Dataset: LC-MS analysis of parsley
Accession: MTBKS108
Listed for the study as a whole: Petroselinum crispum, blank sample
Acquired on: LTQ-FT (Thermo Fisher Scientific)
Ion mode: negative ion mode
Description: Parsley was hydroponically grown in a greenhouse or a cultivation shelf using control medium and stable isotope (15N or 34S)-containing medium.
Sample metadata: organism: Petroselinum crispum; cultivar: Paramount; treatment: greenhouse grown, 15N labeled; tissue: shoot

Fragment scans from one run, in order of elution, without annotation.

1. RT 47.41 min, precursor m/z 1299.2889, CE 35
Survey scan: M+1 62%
* [650.9564, 36]
* [684.3323, 100]
* [743.3038, 67]
* [1107.6614, 18]
* [1119.5712, 22]
* [1120.5609, 42]
* [1139.3881, 21]
* [1211.1466, 67]
* [1269.2146, 25]
* [1282.3602, 43]
* [1283.5847, 51]

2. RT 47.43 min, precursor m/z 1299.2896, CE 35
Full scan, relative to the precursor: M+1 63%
* [545.3081, 35]
* [563.2414, 4]
* [605.2615, 100]
* [606.3691, 6]
* [648.9175, 26]
* [1198.8182, 4]
* [1214.2322, 6]
* [1281.9622, 4]

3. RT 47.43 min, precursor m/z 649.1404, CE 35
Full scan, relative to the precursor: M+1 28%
* [300.1695, 3]
* [315.0594, 11]
* [519.1395, 4]
* [605.2293, 6]
* [606.4902, 14]
* [607.1772, 100]
* [609.3007, 5]
* [633.2974, 4]
* [636.2186, 3]

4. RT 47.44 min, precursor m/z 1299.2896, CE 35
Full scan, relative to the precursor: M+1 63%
* [613.0741, 24]
* [719.2307, 18]
* [794.2507, 12]
* [949.3926, 63]
* [959.1340, 28]
* [1036.3176, 48]
* [1058.7041, 29]
* [1256.8907, 56]
* [1283.2217, 100]

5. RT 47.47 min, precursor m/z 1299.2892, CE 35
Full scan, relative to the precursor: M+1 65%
* [514.2886, 32]
* [677.2198, 73]
* [957.3330, 26]
* [1046.4133, 24]
* [1063.4314, 100]
* [1108.2543, 24]
* [1140.7817, 44]
* [1173.5697, 47]
* [1210.1675, 33]
* [1249.1534, 48]
* [1256.7676, 33]
* [1257.6426, 31]
* [1264.2570, 18]
* [1268.6719, 31]
* [1269.4155, 26]
* [1270.1360, 39]
* [1283.2155, 20]

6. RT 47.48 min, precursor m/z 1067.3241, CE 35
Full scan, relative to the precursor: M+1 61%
* [342.1805, 5]
* [399.4680, 6]
* [547.1498, 7]
* [634.4716, 8]
* [667.2928, 4]
* [681.6058, 8]
* [721.4354, 5]
* [891.5369, 100]
* [915.9576, 5]
* [968.8876, 7]
* [989.2341, 5]
* [1023.3254, 23]
* [1048.4969, 11]
* [1049.4980, 10]

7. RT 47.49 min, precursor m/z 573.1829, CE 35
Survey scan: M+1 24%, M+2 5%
* [173.0314, 12]
* [241.1051, 6]
* [285.0895, 7]
* [373.2276, 19]
* [399.1710, 100]
* [417.1429, 78]
* [529.2753, 58]
* [555.2395, 13]

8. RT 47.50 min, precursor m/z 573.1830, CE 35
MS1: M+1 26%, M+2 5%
* [173.0694, 11]
* [241.1606, 6]
* [285.0546, 7]
* [373.1595, 20]
* [399.1486, 100]
* [417.1743, 71]
* [529.1884, 57]
* [555.1616, 12]

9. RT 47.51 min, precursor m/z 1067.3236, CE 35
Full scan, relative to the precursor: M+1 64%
* [308.8253, 19]
* [403.2150, 30]
* [587.4744, 11]
* [613.1953, 13]
* [630.6677, 21]
* [683.3652, 19]
* [859.3240, 14]
* [881.3030, 11]
* [889.6158, 11]
* [891.2350, 100]
* [891.8439, 38]
* [929.3881, 15]
* [931.5570, 16]
* [1019.1511, 11]
* [1023.5374, 84]
* [1027.1409, 53]
* [1037.3254, 46]
* [1049.2625, 70]

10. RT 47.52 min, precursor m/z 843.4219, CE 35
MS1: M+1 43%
* [343.2839, 3]
* [505.4940, 20]
* [649.4647, 3]
* [663.4297, 4]
* [666.6436, 7]
* [667.3947, 43]
* [681.4064, 4]
* [763.3965, 8]
* [781.2743, 5]
* [783.3110, 6]
* [799.2788, 17]
* [807.4005, 6]
* [824.5634, 19]
* [825.4383, 100]

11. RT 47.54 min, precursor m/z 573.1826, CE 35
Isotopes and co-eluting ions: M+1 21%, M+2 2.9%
* [173.1970, 13]
* [241.1387, 6]
* [285.1085, 8]
* [373.1687, 19]
* [399.1664, 100]
* [417.1565, 75]
* [529.2838, 59]
* [555.3109, 11]

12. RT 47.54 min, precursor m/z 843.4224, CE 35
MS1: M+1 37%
* [505.3929, 18]
* [663.3001, 6]
* [665.4263, 3]
* [666.5770, 7]
* [667.3691, 41]
* [681.4460, 3]
* [763.4232, 5]
* [781.4617, 3]
* [783.4426, 6]
* [799.1901, 23]
* [807.5468, 3]
* [824.3226, 12]
* [825.3965, 100]
* [826.5225, 3]
